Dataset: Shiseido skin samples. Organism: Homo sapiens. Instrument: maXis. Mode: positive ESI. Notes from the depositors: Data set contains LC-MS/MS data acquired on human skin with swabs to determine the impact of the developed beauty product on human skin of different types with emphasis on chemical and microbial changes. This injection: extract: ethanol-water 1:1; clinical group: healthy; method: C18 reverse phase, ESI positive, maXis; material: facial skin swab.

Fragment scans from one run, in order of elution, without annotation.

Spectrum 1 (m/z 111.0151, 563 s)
111.090:22.7, 111.072:25.7, 110.071:100.0, 110.057:43.7, 109.887:3.9

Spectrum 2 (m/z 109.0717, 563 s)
109.097:23.1, 109.075:100.0

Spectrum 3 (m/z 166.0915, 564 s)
148.075:22.3, 124.089:100.0

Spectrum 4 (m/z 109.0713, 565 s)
109.075:100.0, 108.515:15.3, 108.116:8.2

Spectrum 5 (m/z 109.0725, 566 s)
109.107:48.9, 109.074:100.0, 108.516:48.4

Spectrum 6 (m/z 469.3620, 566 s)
467.414:39.4, 467.350:100.0, 450.743:28.7, 450.425:34.4, 450.264:65.6, 442.009:48.4, 413.278:42.6, 384.938:56.6, 353.164:41.0, 333.123:47.5,
190.900:47.5, 189.099:59.0, 184.890:51.6, 173.153:87.7, 172.036:36.1, 80.946:64.7

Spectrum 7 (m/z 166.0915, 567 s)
160.937:16.7, 159.946:17.6, 137.080:58.3, 136.958:76.8, 126.065:60.2, 124.085:100.0, 107.961:18.5, 97.076:62.0

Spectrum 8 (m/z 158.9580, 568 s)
123.088:36.2, 90.976:100.0

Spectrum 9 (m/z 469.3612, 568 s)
467.413:51.8, 465.427:13.2, 453.331:29.8, 428.853:43.0, 353.186:82.5, 300.994:64.1, 288.183:44.8, 287.178:63.2, 285.803:100.0, 244.942:57.9,
132.985:70.2, 107.969:71.1, 96.920:84.2

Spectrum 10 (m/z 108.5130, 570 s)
108.077:100.0, 108.056:84.1

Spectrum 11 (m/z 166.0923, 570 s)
166.095:100.0, 136.143:4.0, 125.081:22.1, 116.972:4.0

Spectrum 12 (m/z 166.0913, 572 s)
126.073:44.6, 124.085:100.0

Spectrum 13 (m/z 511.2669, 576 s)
509.273:6.0, 495.309:6.3, 470.368:4.7, 469.393:5.9, 454.969:6.2, 388.817:6.0, 382.300:6.0, 328.854:3.0, 287.170:6.8, 244.226:1.6,
161.126:4.8, 160.947:10.3, 158.986:1.7, 143.939:5.0, 142.937:100.0, 91.082:1.7

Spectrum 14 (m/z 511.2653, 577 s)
508.302:6.7, 493.404:9.3, 465.275:7.3, 463.763:1.8, 442.759:6.4, 438.877:4.1, 411.694:1.8, 354.819:5.7, 348.799:4.9, 340.978:5.3,
287.172:7.4, 285.104:8.5, 284.913:5.5, 245.223:8.7, 227.949:4.2, 224.192:8.5, 175.091:8.3, 168.923:9.2, 163.960:7.1, 160.945:9.0,
145.820:1.9, 144.928:6.5, 143.125:1.1, 142.936:100.0, 139.048:6.1, 115.975:7.0, 104.967:9.5, 97.965:1.8

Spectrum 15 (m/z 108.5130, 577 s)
81.068:100.0

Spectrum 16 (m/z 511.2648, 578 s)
511.272:41.9, 506.330:8.2, 493.972:5.6, 440.945:7.4, 381.989:5.5, 344.749:6.9, 326.881:7.1, 307.040:3.0, 305.108:4.0, 304.980:8.1,
283.275:6.4, 269.207:4.0, 261.178:6.7, 244.989:8.6, 222.976:8.4, 213.101:7.5, 190.058:7.2, 175.063:12.3, 172.977:7.0, 170.982:8.5,
160.948:27.8, 147.007:7.7, 144.946:5.2, 142.936:100.0

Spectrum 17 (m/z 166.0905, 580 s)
126.066:100.0, 125.107:86.5, 124.087:90.4, 96.087:64.4

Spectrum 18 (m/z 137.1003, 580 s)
137.098:100.0, 119.067:59.7, 95.085:75.0, 84.106:12.5

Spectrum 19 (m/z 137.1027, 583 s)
137.104:100.0, 108.954:5.2, 80.946:29.9

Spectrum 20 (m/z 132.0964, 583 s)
132.099:100.0, 116.969:31.2, 100.959:42.8, 86.097:64.3

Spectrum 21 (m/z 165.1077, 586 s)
165.111:100.0, 149.071:7.2, 148.086:4.5, 125.081:41.3

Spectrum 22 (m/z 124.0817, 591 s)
107.061:100.0

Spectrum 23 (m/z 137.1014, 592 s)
120.056:98.5, 107.063:88.1, 96.075:100.0

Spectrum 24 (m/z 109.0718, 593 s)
109.252:8.6, 109.079:100.0, 109.056:17.7

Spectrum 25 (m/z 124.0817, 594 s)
96.059:100.0

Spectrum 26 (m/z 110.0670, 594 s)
110.070:100.0, 96.244:3.8

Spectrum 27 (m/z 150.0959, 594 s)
134.070:74.7, 110.070:100.0

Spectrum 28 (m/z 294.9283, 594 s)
281.276:4.1, 226.951:100.0, 226.133:17.8, 193.071:18.0, 176.978:12.8, 158.961:41.0, 108.087:20.0, 90.975:57.4

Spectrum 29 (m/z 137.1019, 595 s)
120.082:72.7, 110.073:16.5, 109.058:100.0

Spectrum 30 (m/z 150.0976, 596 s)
150.100:100.0, 92.051:25.9, 83.057:30.2

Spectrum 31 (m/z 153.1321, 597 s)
153.136:100.0, 125.068:5.8, 111.088:10.6, 111.063:6.2, 110.084:5.4, 109.077:7.5, 96.039:5.0, 94.067:8.3

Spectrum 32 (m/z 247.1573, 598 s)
242.956:12.3, 241.894:10.4, 229.991:4.3, 224.935:9.0, 224.038:5.4, 217.933:12.5, 213.003:8.9, 206.942:11.9, 206.147:8.5, 205.132:7.4,
205.110:10.4, 205.020:5.7, 202.895:13.6, 200.936:12.8, 194.944:11.5, 192.940:16.6, 191.914:17.6, 188.114:6.0, 171.984:13.9, 161.069:11.2,
156.036:13.1, 155.940:2.8, 125.088:8.4, 124.086:100.0, 117.997:15.5

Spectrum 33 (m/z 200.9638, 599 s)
200.968:100.0, 197.954:40.4, 194.994:41.2, 185.088:16.4, 182.985:32.4, 182.961:40.4, 179.979:98.4, 179.022:21.2, 178.979:36.0, 177.959:50.8,
171.976:39.6, 161.968:44.0, 159.981:40.4, 159.944:32.8, 155.974:30.0, 155.962:31.6, 141.926:34.4, 140.956:32.4, 132.964:32.0, 132.939:6.4,
125.965:32.4, 123.967:18.8, 114.955:35.2

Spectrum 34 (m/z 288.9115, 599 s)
286.921:11.5, 285.794:10.4, 283.919:11.3, 282.915:20.1, 271.914:17.0, 271.785:11.1, 270.912:43.9, 269.909:14.8, 268.910:39.7, 266.913:100.0,
265.912:36.5, 264.917:21.7, 264.889:10.9, 256.942:25.7, 254.911:11.5, 252.927:14.2, 248.899:26.4, 233.935:11.6, 230.898:11.8, 228.938:11.3,
224.928:15.1, 222.896:23.8, 218.896:16.1, 214.921:12.8, 202.892:10.2, 197.914:14.2, 197.106:17.4, 192.913:12.7, 192.890:13.4, 191.902:12.0,
182.918:14.9, 174.893:18.9, 159.895:14.1, 156.890:44.8, 143.963:16.7, 113.963:14.2

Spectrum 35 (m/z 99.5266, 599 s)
98.004:5.9, 97.027:100.0, 96.007:7.2, 91.026:5.9, 90.948:5.7, 88.023:82.9, 87.003:6.7, 79.017:18.4, 77.998:4.0, 76.934:3.4

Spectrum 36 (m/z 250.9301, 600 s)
247.937:20.8, 245.972:42.3, 244.923:19.5, 242.940:12.7, 239.941:36.6, 234.951:31.7, 233.940:34.0, 232.989:18.4, 232.928:100.0, 230.004:18.4,
228.958:18.4, 227.964:72.7, 226.965:26.2, 226.920:58.7, 222.948:63.9, 216.925:23.4, 214.950:19.2, 214.920:39.5, 211.891:13.5, 210.920:33.7,
209.952:22.6, 196.901:17.9, 194.939:17.7, 186.923:43.6, 176.937:31.9, 175.987:11.7, 174.987:29.6, 171.971:18.7, 170.927:16.6, 158.927:19.0,
151.976:31.4, 141.962:17.1, 133.967:19.2, 102.908:4.2, 84.956:21.6
